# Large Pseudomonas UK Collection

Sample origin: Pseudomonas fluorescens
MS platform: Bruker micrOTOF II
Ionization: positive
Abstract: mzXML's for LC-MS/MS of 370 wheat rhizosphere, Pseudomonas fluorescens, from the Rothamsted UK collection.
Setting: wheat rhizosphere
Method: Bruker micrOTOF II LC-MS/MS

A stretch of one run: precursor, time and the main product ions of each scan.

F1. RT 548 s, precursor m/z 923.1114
921.6076:999 283.2545:559 834.6019:504 311.2833:436 921.2642:372

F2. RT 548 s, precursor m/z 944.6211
834.6133:999 833.6097:972 835.6007:399 942.2953:352 942.6581:293 879.5945:248 941.6555:236 940.6918:214

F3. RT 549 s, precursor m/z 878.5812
311.2885:999 876.8967:880 283.2494:679

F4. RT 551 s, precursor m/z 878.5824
878.5930:999 876.8945:51 311.2790:39 876.5477:17

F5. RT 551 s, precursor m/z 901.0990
901.1088:999 311.2791:54 833.5962:52 898.6091:41 897.6024:38 834.5968:33 857.0731:32 897.2626:27 898.2643:27

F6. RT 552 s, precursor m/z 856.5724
856.5812:999 854.6420:317 742.5169:67 853.2048:48 852.8597:38 743.5149:34 852.5737:33 853.5702:33 630.3865:31 311.2825:31 631.4004:25 283.2465:22

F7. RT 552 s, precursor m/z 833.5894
833.5962:999 311.2872:127

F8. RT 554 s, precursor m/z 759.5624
647.4480:999 535.3226:634 648.4549:394 536.3252:277 423.1884:204 649.4615:89 757.4274:76 517.3129:68 725.8058:64 405.1772:63

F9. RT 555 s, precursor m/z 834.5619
832.8713:999 311.2869:894 617.5096:809 706.4429:581

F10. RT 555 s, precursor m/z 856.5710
854.6528:999 853.5931:362 283.2506:274 742.5332:269 852.5732:248 311.2865:242 853.2317:226

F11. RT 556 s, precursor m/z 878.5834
876.9140:999 311.2878:735

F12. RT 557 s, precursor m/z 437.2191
435.2136:999

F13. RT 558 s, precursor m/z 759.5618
647.4622:999 535.3295:507 648.4609:272 536.3284:225 757.4374:117 423.1969:78 649.4538:71 405.1861:71 517.3259:61

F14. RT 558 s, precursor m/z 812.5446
809.5682:999 283.2572:557 311.2963:508

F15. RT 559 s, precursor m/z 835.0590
833.2175:999 832.8933:877

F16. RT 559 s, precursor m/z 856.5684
853.2249:999 853.5909:734 283.2621:526 852.8975:458

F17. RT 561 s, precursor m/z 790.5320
788.8667:999 787.4293:358

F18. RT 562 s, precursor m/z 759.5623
647.4664:999 535.3309:432 648.4700:322 423.2019:148 536.3343:141 649.4688:82 757.4365:69 405.1964:66 537.3390:47 424.2021:46 517.3297:45

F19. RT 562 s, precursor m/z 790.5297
788.8690:999 788.4881:467

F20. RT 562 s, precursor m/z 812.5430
809.5627:999 809.9033:780 810.5906:523 808.5665:518 809.2067:434

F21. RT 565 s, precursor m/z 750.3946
709.3972:999 711.3962:497 710.3997:480 712.3976:118 693.3650:93 694.3662:44 695.3646:40 747.5352:35 653.3306:21

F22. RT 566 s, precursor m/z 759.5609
647.4644:999 535.3271:490 648.4725:385 755.5083:188

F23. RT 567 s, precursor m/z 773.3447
473.0795:999 769.5510:950 417.0103:852 360.9489:546 769.0555:373 401.2230:310 289.0967:304 770.0515:292 474.0799:287 418.0124:256 770.5495:247 345.1551:221 768.5461:181 529.1445:146

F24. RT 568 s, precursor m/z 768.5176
765.1789:999 765.5271:829 473.0766:737 764.8392:679 766.5191:533 502.4591:475 417.0089:461

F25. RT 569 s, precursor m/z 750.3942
709.4168:999 711.4160:507 710.4191:484 712.4189:120 747.5573:95 693.3843:82 747.0611:69 694.3834:59 695.3835:45 748.5638:44 746.5555:34 653.3472:31

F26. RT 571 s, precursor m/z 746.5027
709.4146:999 693.3848:81 710.4211:80 744.5035:76 743.4218:64 744.8656:56 711.4177:54

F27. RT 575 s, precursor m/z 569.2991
538.3273:999 567.3336:864 538.8292:370 566.3421:283 566.8462:187 539.3259:121 537.3055:67 226.9538:63 566.9894:63

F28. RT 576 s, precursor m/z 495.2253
493.2847:999 428.2546:292 464.2702:160 469.9536:152

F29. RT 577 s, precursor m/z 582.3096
516.2933:999 516.7969:679 292.3013:642 538.3089:374 537.6403:304 537.3010:283

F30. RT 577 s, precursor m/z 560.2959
537.6383:999 494.2881:825 537.3003:822 266.2825:727 494.7810:674 292.2969:574 523.2933:574 530.2939:529 513.6255:458 513.2896:426

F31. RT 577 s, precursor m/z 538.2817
513.2915:999 513.6260:381 472.7641:301 513.9614:281 472.2612:260 501.2700:181 517.9509:171 469.2659:162 536.3247:162 514.2924:154 508.2830:123

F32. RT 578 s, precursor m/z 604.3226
538.3116:999 602.3776:466 581.3265:415 581.6650:396 560.8295:330 538.8112:309 601.3484:275 602.7130:273 560.3234:245 602.0440:245

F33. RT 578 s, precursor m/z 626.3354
560.3224:999 601.0100:372 560.8246:300 583.3425:285 582.3311:272 590.3382:245 602.0394:242 596.3406:230

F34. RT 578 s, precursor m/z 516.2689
513.2945:999 513.6249:910 513.9609:429 469.2690:209 514.2944:154 493.2747:115 493.9395:93 469.9306:90

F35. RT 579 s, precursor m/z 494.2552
469.2649:999

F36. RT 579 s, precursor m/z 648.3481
604.3525:999 582.3309:775 604.8557:659 645.0458:359 582.8373:347 605.3617:320

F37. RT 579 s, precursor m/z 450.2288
450.2494:999 449.2349:49

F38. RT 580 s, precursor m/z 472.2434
469.2628:999 469.6062:801 469.9345:516

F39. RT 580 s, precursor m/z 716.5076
575.4937:999 576.4984:428 577.5081:323 714.3920:196 714.8984:157 578.5098:93 280.2533:38 265.2415:36 311.2500:36 713.3946:21

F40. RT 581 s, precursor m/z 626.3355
626.3436:999 625.3295:85 625.8370:33 625.9964:32

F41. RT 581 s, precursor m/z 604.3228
604.3281:999

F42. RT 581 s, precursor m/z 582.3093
582.3140:999 581.3038:167
